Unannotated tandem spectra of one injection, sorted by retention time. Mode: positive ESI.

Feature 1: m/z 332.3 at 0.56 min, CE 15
- Abundant [>20%]: 332.3 240.3 91.1
- Less abundant [5-20%]: 241.3 168.5 138.9 261.1 66.5 213.4 201.3 219.0 305.3 61.5 194.5

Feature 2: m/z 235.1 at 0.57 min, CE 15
- Abundant [>20%]: 138.9 149.0 217.0 85.1 191.1 141.3 189.0
- Less abundant [5-20%]: 83.2 207.3 166.4 102.9 157.0

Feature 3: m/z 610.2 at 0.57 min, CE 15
- Abundant [>20%]: 355.1 267.0 221.1 281.0 356.1 147.1 357.1
- Less abundant [5-20%]: 610.2 282.0 401.0 268.0 402.0 208.0 357.0

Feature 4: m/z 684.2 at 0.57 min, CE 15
- Abundant [>20%]: 341.0 429.1 221.1 355.1 342.0 430.1 207.0 267.0
- Less abundant [5-20%]: 356.1 431.1 73.0 147.1 343.0 684.2

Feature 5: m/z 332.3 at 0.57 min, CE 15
- Abundant [>20%]: 332.3 240.3
- Less abundant [5-20%]: 91.1 138.9 241.3 219.0 261.1
- Low abundance [<5%]: 191.0 163.0 157.0 169.6 92.1 220.0 147.0

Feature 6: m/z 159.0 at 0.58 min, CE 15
- Abundant [>20%]: 101.0 141.0 131.0 118.0 159.0 117.0 131.1 87.0

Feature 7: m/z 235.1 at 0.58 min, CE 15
- Abundant [>20%]: 235.1 96.3 163.0 193.0 177.0
- Less abundant [5-20%]: 59.1 195.2 139.9 70.5 113.1

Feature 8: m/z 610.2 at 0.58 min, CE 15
- Abundant [>20%]: 355.1 267.0 281.0 221.1 356.1 401.0 357.1 268.0
- Less abundant [5-20%]: 415.0 356.1 147.1 222.1 327.0 403.0

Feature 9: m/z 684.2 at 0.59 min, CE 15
- Abundant [>20%]: 341.0 429.1 355.1 207.0 221.1 342.0 684.2 147.1 431.1 430.1 343.0 267.0
- Less abundant [5-20%]: 325.0 401.0

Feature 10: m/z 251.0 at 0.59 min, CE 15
- Abundant [>20%]: 62.6 73.7 142.9 143.2 55.7 80.6 169.9 190.9 57.2 79.2 67.8 74.9 237.1 111.8

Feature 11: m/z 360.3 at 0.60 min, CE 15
- Abundant [>20%]: 360.3 268.3 268.3 269.3 91.1
- Less abundant [5-20%]: 284.1 279.1 193.0 189.8 282.5 346.4 231.0 247.0 292.8

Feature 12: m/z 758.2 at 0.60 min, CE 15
- Abundant [>20%]: 281.0 341.0 282.0 758.2 221.1 207.0 415.0 503.1 147.1
- Less abundant [5-20%]: 355.1 342.0 429.1 327.0 505.1

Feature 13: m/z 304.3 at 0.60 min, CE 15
- Abundant [>20%]: 304.3 134.2 212.2 91.1 179.0 92.1 259.4 249.1 304.3 300.1 170.1 253.9 138.9 259.5

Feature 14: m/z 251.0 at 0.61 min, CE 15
- Abundant [>20%]: 178.2 219.0 191.1 139.6 139.0 158.6 235.1 79.0 165.0

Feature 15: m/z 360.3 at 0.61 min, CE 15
- Abundant [>20%]: 360.4 268.3 91.1
- Less abundant [5-20%]: 58.1 279.1 269.3 268.8 328.9 360.7 270.3 340.0 310.9 285.1 175.6

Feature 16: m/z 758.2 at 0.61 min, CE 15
- Abundant [>20%]: 281.0 341.0 758.2 147.1 207.0 503.1 221.1 282.0 342.0
- Less abundant [5-20%]: 327.0 355.1 415.0 429.1 267.0

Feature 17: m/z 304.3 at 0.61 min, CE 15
- Abundant [>20%]: 212.2 304.3 304.3 102.1
- Less abundant [5-20%]: 60.6 91.1 290.0 64.1 265.0 227.0 264.2 299.1 138.9 153.1

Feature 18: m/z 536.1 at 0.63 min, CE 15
- Abundant [>20%]: 281.0 281.0 265.0 221.1 147.1
- Less abundant [5-20%]: 207.0 415.0 282.0 268.1 266.0 151.1 402.5 348.3 170.0

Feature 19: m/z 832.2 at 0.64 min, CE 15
- Abundant [>20%]: 355.1 281.0 267.0 221.1 832.2 341.0 356.1 327.0
- Less abundant [5-20%]: 207.0 147.1 282.0 356.1 283.0 401.0

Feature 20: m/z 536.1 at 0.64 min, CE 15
- Abundant [>20%]: 281.0 327.0 147.1
- Less abundant [5-20%]: 283.0 282.0 415.0 221.1 265.0 207.0 249.0 342.0 328.0 332.7 360.0

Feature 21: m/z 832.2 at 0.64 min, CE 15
- Abundant [>20%]: 355.1 221.1 267.0 356.1 355.1 281.0 147.1 281.0 341.0 207.0
- Less abundant [5-20%]: 222.1 73.0 832.2 357.1

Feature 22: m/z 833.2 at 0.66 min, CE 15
- Abundant [>20%]: 355.1 281.0 355.1 221.1 833.2 356.1 357.0 341.0 267.0 222.1 121.4 415.0 825.3 96.1

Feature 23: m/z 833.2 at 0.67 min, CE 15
- Abundant [>20%]: 281.0 355.1 221.1 356.1 267.0 222.1 341.0 833.2 327.0 147.1
- Less abundant [5-20%]: 343.0 357.1 207.0 429.1

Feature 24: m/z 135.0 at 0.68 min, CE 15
- Abundant [>20%]: 69.1 76.1 101.8 62.5 119.4 60.0 113.1 51.9 119.5 127.3 98.7 74.9 58.4 104.3

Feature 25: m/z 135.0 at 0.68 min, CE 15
- Abundant [>20%]: 94.0 98.3 95.6 119.1 86.7 64.0 135.0 60.8

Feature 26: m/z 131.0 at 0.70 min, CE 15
- Abundant [>20%]: 114.9 71.1 54.6 64.0 56.9 56.0 96.1 67.0 90.0 91.4 111.2 116.4 124.0 60.6

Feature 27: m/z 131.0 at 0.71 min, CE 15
- Abundant [>20%]: 65.9 128.1 110.8 107.1 122.5 100.7 107.7 118.0 108.5

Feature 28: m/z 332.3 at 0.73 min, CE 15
- Abundant [>20%]: 332.3 240.3 91.1
- Less abundant [5-20%]: 138.9 219.0 191.0 164.8 163.0 261.0 318.6 176.0 72.1 245.0 154.3

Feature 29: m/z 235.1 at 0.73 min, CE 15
- Abundant [>20%]: 235.1 218.3 219.0 165.0 138.9 53.8 179.0 181.9 157.0 178.5 53.3 96.4 121.1 79.0

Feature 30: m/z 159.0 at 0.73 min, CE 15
- Abundant [>20%]: 131.0 103.6 60.6 77.0 109.9 101.0 77.3 113.0 137.7 113.0 76.0

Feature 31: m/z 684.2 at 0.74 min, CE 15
- Abundant [>20%]: 341.0 429.1 221.1 684.2 267.0 207.0 431.1 355.1
- Less abundant [5-20%]: 281.0 147.1 342.0 430.1 342.0 429.1

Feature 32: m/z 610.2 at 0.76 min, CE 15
- Abundant [>20%]: 355.1 267.0 356.1 281.0 357.1 221.1
- Less abundant [5-20%]: 222.1 268.0 401.0 251.0 269.0 147.1 221.1 282.0

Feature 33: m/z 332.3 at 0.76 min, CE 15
- Abundant [>20%]: 332.3 240.3 138.9
- Less abundant [5-20%]: 123.0 91.1 241.3 58.1 219.0 261.1
- Low abundance [<5%]: 240.3 137.3 191.0 79.0 157.0

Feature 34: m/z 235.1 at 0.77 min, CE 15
- Abundant [>20%]: 235.1 138.9 83.5 220.2 145.0 217.0 222.3
- Less abundant [5-20%]: 109.0

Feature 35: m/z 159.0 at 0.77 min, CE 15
- Abundant [>20%]: 159.0 120.0 117.0 130.0
- Less abundant [5-20%]: 118.3 131.4 159.0 117.0 115.2 79.0

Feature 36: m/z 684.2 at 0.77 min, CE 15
- Abundant [>20%]: 341.0 429.1 355.1 207.0 221.1 684.2 281.0 401.0 430.1 342.0 267.0 343.0
- Less abundant [5-20%]: 73.0 147.1

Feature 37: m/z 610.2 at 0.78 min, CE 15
- Abundant [>20%]: 355.1 267.0 281.0 221.1 356.1
- Less abundant [5-20%]: 357.1 147.1 222.1 282.0 268.0 327.0 401.0 610.2 269.0

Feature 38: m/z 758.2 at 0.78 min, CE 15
- Abundant [>20%]: 281.0 341.0 221.1 282.0 343.0 429.1
- Less abundant [5-20%]: 342.0 283.0 758.2 207.0 328.0 147.1 327.0 503.1

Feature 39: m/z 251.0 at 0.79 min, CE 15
- Abundant [>20%]: 112.9 139.0 194.6 138.6 68.7 201.3 164.1 87.1 79.0 112.7 93.5 113.8 223.1 181.4

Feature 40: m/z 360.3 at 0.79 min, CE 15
- Abundant [>20%]: 360.3 91.1 268.3
- Less abundant [5-20%]: 119.3 269.3 268.3 331.7 199.7 250.5 180.4 121.9 235.1 100.1 151.0

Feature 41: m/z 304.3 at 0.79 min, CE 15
- Abundant [>20%]: 304.3 91.1 213.2 304.3 288.2 304.3
- Less abundant [5-20%]: 212.2 140.9 157.0 222.5 139.1 237.0 50.7 269.0

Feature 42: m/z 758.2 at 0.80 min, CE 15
- Abundant [>20%]: 281.0 758.2 341.0 147.1 221.1 282.0 341.0 283.0 267.0
- Less abundant [5-20%]: 416.0 415.0 355.1 342.0 503.1

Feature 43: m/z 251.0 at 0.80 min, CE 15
- Abundant [>20%]: 231.6 166.2 157.0 191.0 122.0 95.1 109.0 193.6 221.1 155.4 223.1 123.0 135.0
- Less abundant [5-20%]: 221.1

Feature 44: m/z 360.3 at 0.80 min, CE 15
- Abundant [>20%]: 360.3
- Less abundant [5-20%]: 268.3 91.1 151.1 360.7 323.5
- Low abundance [<5%]: 299.3 286.2 209.1 181.0 271.3 206.9 329.9 358.1

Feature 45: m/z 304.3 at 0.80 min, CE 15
- Abundant [>20%]: 212.2 304.3 91.1
- Less abundant [5-20%]: 121.1 138.9 219.1 301.3 265.0 91.2 233.1 194.0 58.1 141.9

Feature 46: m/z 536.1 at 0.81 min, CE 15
- Abundant [>20%]: 281.0 282.0 147.1 283.0
- Less abundant [5-20%]: 63.3 215.9 265.0 535.9 207.0 356.0 327.0 133.5 316.7 151.5

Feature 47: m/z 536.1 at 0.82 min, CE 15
- Abundant [>20%]: 281.0 147.1 283.0 265.0 249.0 221.1 415.0 207.0 327.0
- Less abundant [5-20%]: 341.0 266.0 282.0 282.0 236.2

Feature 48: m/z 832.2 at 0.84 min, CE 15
- Abundant [>20%]: 355.1 281.0 221.1 832.2
- Less abundant [5-20%]: 341.0 356.1 342.0 429.1 267.0 380.3 283.0 731.9 349.8 357.1

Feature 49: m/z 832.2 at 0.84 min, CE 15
- Abundant [>20%]: 355.1 281.0 356.1 282.0 832.2 357.1 147.1
- Less abundant [5-20%]: 221.1 341.0 207.0 267.0 800.6 269.0 268.0

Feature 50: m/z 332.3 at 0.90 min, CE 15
- Abundant [>20%]: 332.3 240.3 91.1
- Less abundant [5-20%]: 138.9 178.2 224.0 145.9 278.8 241.3 71.5 109.5 123.0 219.0 58.6

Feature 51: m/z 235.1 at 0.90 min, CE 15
- Abundant [>20%]: 63.7 138.9 126.6 194.7
- Less abundant [5-20%]: 208.2 132.4 190.2 221.1 113.7 86.7 182.0 201.4 211.5

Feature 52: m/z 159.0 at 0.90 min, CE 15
- Abundant [>20%]: 111.0 105.0 159.0 87.0 97.0 82.9 80.1 131.0 113.0 118.0 148.6

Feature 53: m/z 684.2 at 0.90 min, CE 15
- Abundant [>20%]: 341.0 221.1 429.1 343.0 267.0 341.0 355.1 342.0 147.1 430.1 73.0 684.2 401.0 207.0

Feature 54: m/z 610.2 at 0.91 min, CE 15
- Abundant [>20%]: 355.1 267.0 221.1 281.0 357.1 356.1 268.0 147.1
- Less abundant [5-20%]: 221.1 222.1 107.3 283.0 73.0 505.1

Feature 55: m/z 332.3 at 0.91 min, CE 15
- Abundant [>20%]: 332.3 240.3 91.1
- Less abundant [5-20%]: 219.0 241.3 138.9 261.1 165.0 201.0 159.0
- Low abundance [<5%]: 175.0 177.0 113.0 245.0

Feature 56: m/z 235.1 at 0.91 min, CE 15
- Abundant [>20%]: 235.1 81.0 193.1 207.0 105.9 175.0 138.9 221.0 69.5

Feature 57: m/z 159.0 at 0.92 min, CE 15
- Abundant [>20%]: 86.0 114.3 127.0 131.0 159.0 101.0

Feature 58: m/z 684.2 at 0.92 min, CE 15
- Abundant [>20%]: 341.0 429.1 221.1 342.0 207.0 147.1 355.1 267.0 281.0
- Less abundant [5-20%]: 431.1 684.2 73.0 431.1 401.0

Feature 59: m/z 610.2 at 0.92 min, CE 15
- Abundant [>20%]: 267.0 281.0 355.1 221.1 401.0 268.0 355.1 356.1 112.9 73.0 147.1
- Less abundant [5-20%]: 491.0 401.0 415.0

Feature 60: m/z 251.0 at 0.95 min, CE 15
- Abundant [>20%]: 58.2 60.5 98.0 184.4 145.9 59.8 82.1 100.0 54.0 114.4 118.5 160.1 62.8 138.2

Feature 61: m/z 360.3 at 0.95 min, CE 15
- Abundant [>20%]: 91.1 360.3 268.3 360.4
- Less abundant [5-20%]: 312.6 128.8 190.0 269.3 296.7 268.3 279.6 87.1 151.0 260.7

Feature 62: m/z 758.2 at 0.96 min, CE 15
- Abundant [>20%]: 281.0 341.0 221.1 282.0
- Less abundant [5-20%]: 207.0 147.1 503.1 327.0 429.1 758.2 429.1 758.2 267.0 342.0

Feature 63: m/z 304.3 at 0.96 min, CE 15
- Abundant [>20%]: 212.2 304.3 91.1 212.2 189.7 265.0 138.9 203.9 221.0 224.7 251.1 213.2 285.8 219.0

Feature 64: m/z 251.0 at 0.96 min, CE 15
- Abundant [>20%]: 79.0 157.0 251.1 139.0 176.1 221.1 155.1 223.1 149.0 104.0 73.6

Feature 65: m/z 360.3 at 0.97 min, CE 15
- Abundant [>20%]: 360.3 268.3 216.4 360.4
- Less abundant [5-20%]: 269.3 259.7 221.0 168.0 339.2 268.3 181.0 120.6 222.6 163.1

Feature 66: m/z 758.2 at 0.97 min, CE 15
- Abundant [>20%]: 281.0 341.0 147.1
- Less abundant [5-20%]: 221.1 282.0 207.0 503.1 429.1 758.2 355.1 342.0 267.0 430.1 328.0

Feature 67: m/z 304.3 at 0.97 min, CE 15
- Abundant [>20%]: 212.2 304.3 288.6 91.1 242.2 92.1 136.1 213.2
- Less abundant [5-20%]: 164.0 214.1 98.3 151.0 184.0 159.0

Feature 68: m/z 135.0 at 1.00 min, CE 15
- Abundant [>20%]: 55.3 121.4 54.9 69.4 51.5 84.4 94.3 52.7 65.9 64.3 87.3 115.0 77.5 81.4

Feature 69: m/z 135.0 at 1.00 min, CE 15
- Abundant [>20%]: 73.3 115.4 115.5 120.0 131.0 87.5 95.5 108.7

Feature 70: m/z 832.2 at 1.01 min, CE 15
- Abundant [>20%]: 355.1 281.0 356.1 832.2 267.0 221.1 341.0 357.1
- Less abundant [5-20%]: 207.0 147.1 389.2 282.0 503.1 102.1

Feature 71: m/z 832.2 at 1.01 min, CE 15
- Abundant [>20%]: 355.1 281.0 267.0 281.0 221.1
- Less abundant [5-20%]: 207.0 356.1 356.1 342.0 416.0 832.2 341.0 147.1 832.2

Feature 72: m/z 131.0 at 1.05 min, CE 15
- Abundant [>20%]: 59.3 99.3 58.5 111.4 95.9 53.6 73.3 68.5 124.6 97.6 103.8 54.8 59.8 74.1

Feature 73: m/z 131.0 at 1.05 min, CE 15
- Abundant [>20%]: 62.4 131.0 101.3 95.2 91.8

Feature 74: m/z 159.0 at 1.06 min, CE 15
- Abundant [>20%]: 69.0 126.1 67.3 75.2 54.0 102.5 82.0 117.0 81.8 126.5 155.2 156.8 64.9 105.7

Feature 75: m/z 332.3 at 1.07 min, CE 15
- Abundant [>20%]: 332.3 240.3 332.3 91.1 138.9
- Less abundant [5-20%]: 318.7 219.0 261.1 79.1 201.0 91.1 165.0 163.0 159.0

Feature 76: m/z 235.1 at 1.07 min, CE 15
- Abundant [>20%]: 189.8 235.1 217.0 216.0 135.0 138.9 137.1 193.2

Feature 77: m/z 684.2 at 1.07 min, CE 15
- Abundant [>20%]: 341.0 221.1 429.1 355.1 684.2 430.1 207.0 342.0 343.0 325.0
- Less abundant [5-20%]: 267.0 356.1 267.0 147.1

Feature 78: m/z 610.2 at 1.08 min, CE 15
- Abundant [>20%]: 355.1 267.0 356.1 401.0 281.0 221.1 282.0 268.0 355.1
- Less abundant [5-20%]: 610.2 357.1 269.0 605.7 222.1

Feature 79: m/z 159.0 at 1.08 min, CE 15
- Abundant [>20%]: 117.0 129.0 99.0 136.2 141.0 142.7

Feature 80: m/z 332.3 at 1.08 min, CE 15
- Abundant [>20%]: 332.3 240.3 91.1
- Less abundant [5-20%]: 138.9 241.3 147.0 79.1 261.1 292.4
- Low abundance [<5%]: 131.0 199.0 189.0 163.0 106.3

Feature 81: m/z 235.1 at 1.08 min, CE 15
- Abundant [>20%]: 235.1 217.0 57.1 138.9
- Less abundant [5-20%]: 122.1 152.1 176.1

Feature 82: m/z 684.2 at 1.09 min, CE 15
- Abundant [>20%]: 341.0 429.1 207.0 221.1 430.1 355.1 342.0 343.0 267.0 281.0
- Less abundant [5-20%]: 684.2 73.0 401.0 268.0

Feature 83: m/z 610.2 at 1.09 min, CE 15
- Abundant [>20%]: 267.0 355.1 221.1 281.0 356.1 147.1 357.1
- Less abundant [5-20%]: 268.0 283.0 402.0 401.0 73.0 357.1 610.1

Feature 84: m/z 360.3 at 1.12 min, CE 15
- Abundant [>20%]: 268.3 207.0 360.3 360.4 286.6 261.7 207.8 167.0 208.8 211.5 172.0 69.0 339.8 297.9

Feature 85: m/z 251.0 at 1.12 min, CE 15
- Abundant [>20%]: 138.9 126.1 90.7 94.1 153.7 157.0 124.4 229.7 194.1 225.2 165.1 70.0 123.4 236.3

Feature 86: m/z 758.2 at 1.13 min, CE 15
- Abundant [>20%]: 281.0 341.0 282.0 221.1 147.1
- Less abundant [5-20%]: 207.0 504.1 758.2 343.0 415.0 355.1 342.0 675.2 503.1

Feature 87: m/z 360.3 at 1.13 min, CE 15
- Abundant [>20%]: 360.3 268.3 91.1
- Less abundant [5-20%]: 288.9 268.3 269.3 138.9 167.0 314.9 207.0 119.1 262.0 135.0 328.0

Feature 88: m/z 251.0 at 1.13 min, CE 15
- Abundant [>20%]: 221.1 248.7 99.4 125.1 138.9 202.0 223.3 105.9 201.5 179.0 189.6 148.0 133.0 167.4

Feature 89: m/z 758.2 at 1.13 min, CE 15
- Abundant [>20%]: 281.0 758.2 221.1 327.0 429.1 341.0 147.1 282.0 342.0
- Less abundant [5-20%]: 283.0 416.0 503.1 73.0 207.0

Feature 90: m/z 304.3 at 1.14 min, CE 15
- Abundant [>20%]: 88.8 60.3 91.1 92.0 75.6 113.3 216.9 67.1 193.1 84.6 211.5 141.5 53.3 195.8

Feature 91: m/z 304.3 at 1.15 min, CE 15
- Abundant [>20%]: 304.3 304.3 146.2 241.6 277.4 123.1 212.2 157.8 92.1 258.3 137.0 80.8 98.9 254.5

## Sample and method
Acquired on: Waters SYNAPT G2-S
